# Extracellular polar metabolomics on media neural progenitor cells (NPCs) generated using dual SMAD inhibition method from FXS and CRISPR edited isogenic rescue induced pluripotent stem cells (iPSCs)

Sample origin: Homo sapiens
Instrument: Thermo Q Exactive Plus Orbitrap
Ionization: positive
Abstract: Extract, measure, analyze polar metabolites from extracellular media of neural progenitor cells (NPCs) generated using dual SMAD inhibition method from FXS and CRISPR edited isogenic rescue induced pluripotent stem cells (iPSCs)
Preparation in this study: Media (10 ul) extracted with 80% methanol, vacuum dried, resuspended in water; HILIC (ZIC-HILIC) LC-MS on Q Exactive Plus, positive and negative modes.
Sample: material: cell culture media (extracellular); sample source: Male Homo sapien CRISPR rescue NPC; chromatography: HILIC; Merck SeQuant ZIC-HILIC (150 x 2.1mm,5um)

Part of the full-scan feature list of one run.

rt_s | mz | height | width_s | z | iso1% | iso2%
942 | 268.118 | 3.6e4 | 7 | - | - | -
944 | 176.139 | 3.6e4 | 16 | - | - | -
945 | 83.086 | 5.4e4 | 166 | - | - | -
947 | 709.933 | 5.9e4 | 26 | - | - | -
947 | 97.084 | 4.8e4 | 46 | - | - | -
947 | 231.181 | 4.8e4 | 39 | - | - | -
947 | 107.070 | 4.0e4 | 25 | - | - | -
948 | 383.217 | 5.0e4 | 22 | - | - | -
948 | 265.111 | 4.3e4 | 17 | - | - | -
948 | 338.908 | 3.9e4 | 16 | - | - | -
948 | 234.185 | 3.7e4 | 29 | - | - | -
948 | 360.149 | 3.7e4 | 32 | - | - | -
948 | 149.096 | 3.6e4 | 20 | - | - | -
948 | 223.154 | 3.3e4 | 32 | - | - | -
948 | 157.028 | 3.2e4 | 13 | - | - | -
950 | 182.129 | 4.3e4 | 19 | - | - | -
950 | 158.117 | 4.0e4 | 33 | - | - | -
950 | 177.095 | 3.5e4 | 36 | - | - | -
951 | 142.142 | 3.5e4 | 26 | - | - | -
953 | 126.103 | 2.8e5 | 22 | - | - | -
953 | 162.112 | 6.3e4 | 20 | - | - | -
953 | 316.189 | 3.7e4 | 32 | - | - | -
953 | 213.094 | 3.4e4 | 32 | - | - | -
953 | 174.149 | 3.2e4 | 6 | - | - | -
954 | 148.144 | 4.5e4 | 12 | - | - | -
955 | 123.060 | 5.2e4 | 45 | - | - | -
955 | 172.169 | 4.0e4 | 35 | - | - | -
955 | 136.067 | 3.6e4 | 65 | - | - | -
955 | 125.060 | 3.4e4 | 19 | - | - | -
957 | 100.040 | 5.3e4 | 46 | - | - | -
957 | 370.981 | 3.6e4 | 16 | - | - | -
957 | 90.080 | 3.3e4 | 10 | - | - | -
957 | 208.133 | 2.9e4 | 16 | - | - | -
960 | 119.086 | 1.2e5 | 27 | - | - | -
960 | 235.913 | 4.7e4 | 48 | - | - | -
960 | 153.091 | 4.1e4 | 30 | - | - | -
960 | 175.108 | 3.3e4 | 14 | - | - | -
960 | 175.090 | 3.1e4 | 12 | - | - | -
961 | 215.157 | 5.1e4 | 127 | - | - | -
963 | 147.984 | 5.6e4 | 38 | - | - | -
963 | 178.086 | 4.9e4 | 17 | - | - | -
963 | 198.112 | 3.5e4 | 49 | - | - | -
964 | 123.080 | 3.7e4 | 16 | - | - | -
964 | 179.081 | 3.5e4 | 20 | - | - | -
966 | 122.086 | 4.4e4 | 12 | - | - | -
966 | 148.087 | 3.7e4 | 13 | - | - | -
966 | 365.206 | 3.2e4 | 13 | - | - | -
966 | 132.113 | 3.1e4 | 12 | - | - | -
967 | 105.099 | 7.6e4 | 72 | - | - | -
967 | 123.051 | 5.8e4 | 87 | - | - | -
967 | 143.048 | 3.3e4 | 12 | - | - | -
969 | 126.103 | 2.9e5 | 13 | - | - | -
969 | 313.933 | 4.9e4 | 100 | - | - | -
969 | 170.117 | 4.8e4 | 71 | - | - | -
969 | 126.128 | 4.1e4 | 10 | - | - | -
969 | 173.201 | 4.0e4 | 17 | - | - | -
969 | 174.076 | 3.6e4 | 17 | - | - | -
970 | 91.055 | 1.1e5 | 67 | - | - | -
970 | 107.070 | 4.5e4 | 13 | - | - | -
971 | 352.971 | 4.2e4 | 26 | - | - | -
971 | 280.162 | 3.7e4 | 33 | - | - | -
974 | 453.902 | 4.0e4 | 10 | - | - | -
976 | 100.040 | 4.4e4 | 7 | - | - | -
976 | 148.060 | 4.3e4 | 22 | - | - | -
976 | 250.994 | 3.3e4 | 16 | - | - | -
977 | 122.086 | 3.8e4 | 9 | - | - | -
977 | 248.077 | 3.6e4 | 12 | - | - | -
977 | 117.066 | 3.2e4 | 13 | - | - | -
979 | 119.086 | 1.1e5 | 20 | - | - | -
980 | 241.179 | 3.8e4 | 9 | - | - | -
982 | 171.076 | 4.7e4 | 38 | - | - | -
983 | 454.869 | 4.4e4 | 6 | - | - | -
983 | 221.074 | 4.0e4 | 12 | - | - | -
